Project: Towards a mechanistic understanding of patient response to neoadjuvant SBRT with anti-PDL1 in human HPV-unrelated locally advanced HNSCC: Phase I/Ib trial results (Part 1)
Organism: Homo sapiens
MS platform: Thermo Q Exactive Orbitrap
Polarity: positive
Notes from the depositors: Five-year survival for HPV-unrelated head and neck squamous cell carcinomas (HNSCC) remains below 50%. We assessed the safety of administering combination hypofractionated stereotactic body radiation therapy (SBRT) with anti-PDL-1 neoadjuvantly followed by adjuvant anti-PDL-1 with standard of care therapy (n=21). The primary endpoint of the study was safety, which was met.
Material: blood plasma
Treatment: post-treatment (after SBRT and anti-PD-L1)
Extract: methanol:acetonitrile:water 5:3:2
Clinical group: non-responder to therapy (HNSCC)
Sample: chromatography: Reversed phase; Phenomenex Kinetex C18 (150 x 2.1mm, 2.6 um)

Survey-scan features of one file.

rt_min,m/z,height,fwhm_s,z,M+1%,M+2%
0.85,215.016,1.5e6,3,1,8,-
0.85,210.061,8.5e5,3,1,7,-
0.86,132.102,6.9e6,11,1,7,-
0.86,86.097,2.5e6,10,1,6,-
1.02,102.034,1.5e6,24,-,-,-
1.02,167.013,7.3e5,21,1,6,-
1.02,125.986,5.3e5,23,-,-,-
1.02,158.003,3.7e5,21,-,-,-
1.02,143.997,3.5e5,22,-,-,-
1.02,151.035,3.3e5,23,-,-,-
1.08,199.069,1.2e6,6,1,7,-
1.10,90.526,8.2e5,29,-,-,-
1.12,166.086,3.4e6,21,1,11,-
1.12,120.081,1.8e6,21,1,10,-
1.12,102.055,8.5e5,10,-,-,-
1.12,94.046,4.9e5,26,-,-,-
1.12,99.532,4.5e5,24,-,-,-
1.13,257.074,9.6e5,6,1,8,-
1.13,288.004,6.8e5,11,1,8,-
1.14,152.071,4.8e5,12,-,-,-
1.15,88.040,3.7e5,12,-,-,-
1.17,111.039,5.2e5,19,-,-,-
1.19,102.055,8.0e5,2,-,-,-
1.21,223.063,9.3e5,69,-,-,-
1.22,145.049,7.8e5,41,-,-,-
1.22,580.093,4.6e5,10,1,24,-
1.22,317.056,3.7e5,27,-,-,-
1.23,176.055,5.5e5,36,-,-,-
1.23,346.009,2.7e6,14,-,-,-
1.24,263.087,7.2e5,11,1,12,-
1.24,134.045,5.7e5,17,-,-,-
1.26,127.039,7.0e5,5,-,-,-
1.26,84.045,3.8e5,4,-,-,-
1.26,128.071,3.5e5,40,-,-,-
1.26,124.039,3.4e5,2,-,-,-
1.27,638.099,7.4e5,16,1,29,-
1.27,331.044,6.0e5,26,-,-,-
1.29,159.076,7.8e5,15,1,9,-
1.30,102.056,1.2e6,7,1,6,-
1.30,236.089,4.5e5,25,-,-,-
1.31,371.101,7.5e5,80,-,-,-
1.33,104.107,1.4e6,2,-,-,-
1.33,143.081,6.8e5,9,-,-,-
1.33,84.045,4.0e5,9,-,-,-
1.34,102.056,1.1e6,2,-,-,-
1.34,90.526,5.5e5,2,-,-,-
1.35,290.308,6.2e5,2,-,-,-
1.35,102.034,6.0e5,3,-,-,-
1.35,295.926,6.0e5,3,-,-,-
1.35,74.061,3.5e5,2,-,-,-
1.36,120.081,7.9e5,2,-,-,-
1.37,76.040,7.6e5,6,-,-,-
1.37,161.064,7.1e5,22,-,-,-
1.37,113.060,5.8e5,5,-,-,-
1.37,84.064,5.1e5,5,1,13,33
1.37,128.071,4.0e5,6,-,-,-
1.37,127.039,7.7e5,4,-,-,-
1.37,131.081,7.3e5,10,-,-,-
1.37,116.071,3.8e5,7,-,-,-
1.38,235.092,6.5e7,26,1,8,-
1.38,295.102,8.9e6,19,-,-,-
1.38,217.082,9.4e5,27,1,10,-
1.38,74.097,6.2e5,7,-,-,-
1.38,90.526,4.9e5,3,-,-,-
1.38,102.056,1.3e6,4,1,7,-
1.38,104.107,1.2e6,2,-,-,-
1.38,130.050,8.5e5,4,-,-,-
1.40,123.055,4.1e5,6,-,-,-
1.40,131.081,6.0e5,2,-,-,-
1.41,102.034,4.3e5,2,-,-,-
1.41,290.305,4.0e5,6,-,-,-
1.42,160.060,1.2e7,28,-,-,-
1.42,102.056,1.5e6,4,1,6,-
1.42,131.081,8.4e5,3,-,-,-
1.42,114.055,6.4e5,17,-,-,-
1.42,74.097,5.2e5,3,-,-,-
1.42,166.026,5.2e5,26,-,-,-
1.42,90.526,5.0e5,3,-,-,-
1.42,88.040,3.8e5,13,-,-,-
1.42,293.097,4.9e8,28,1,11,-
1.42,189.087,5.4e6,31,-,-,-
1.42,132.065,4.0e6,22,-,-,-
1.42,247.092,2.2e6,19,-,-,-
1.42,316.083,1.5e6,26,1,18,-
1.42,145.049,9.4e5,7,-,-,-
1.42,296.105,9.2e5,18,-,-,-
1.42,130.050,8.8e5,3,-,-,-
1.42,143.081,8.3e5,15,-,-,-
1.42,877.278,8.2e5,12,1,34,-
1.42,527.182,7.8e5,20,1,25,-
1.42,175.031,6.2e5,27,-,-,-
1.42,113.060,5.5e5,8,-,-,-
1.42,134.045,5.3e5,5,-,-,-
1.42,586.191,5.1e5,17,-,-,-
1.42,930.189,5.0e5,13,-,-,-
1.44,585.188,2.3e6,17,-,-,-
1.44,331.053,1.4e6,16,1,15,-
1.44,104.107,1.4e6,5,-,-,-
1.44,84.064,5.6e5,2,-,-,-
1.44,84.045,4.0e5,2,-,-,-
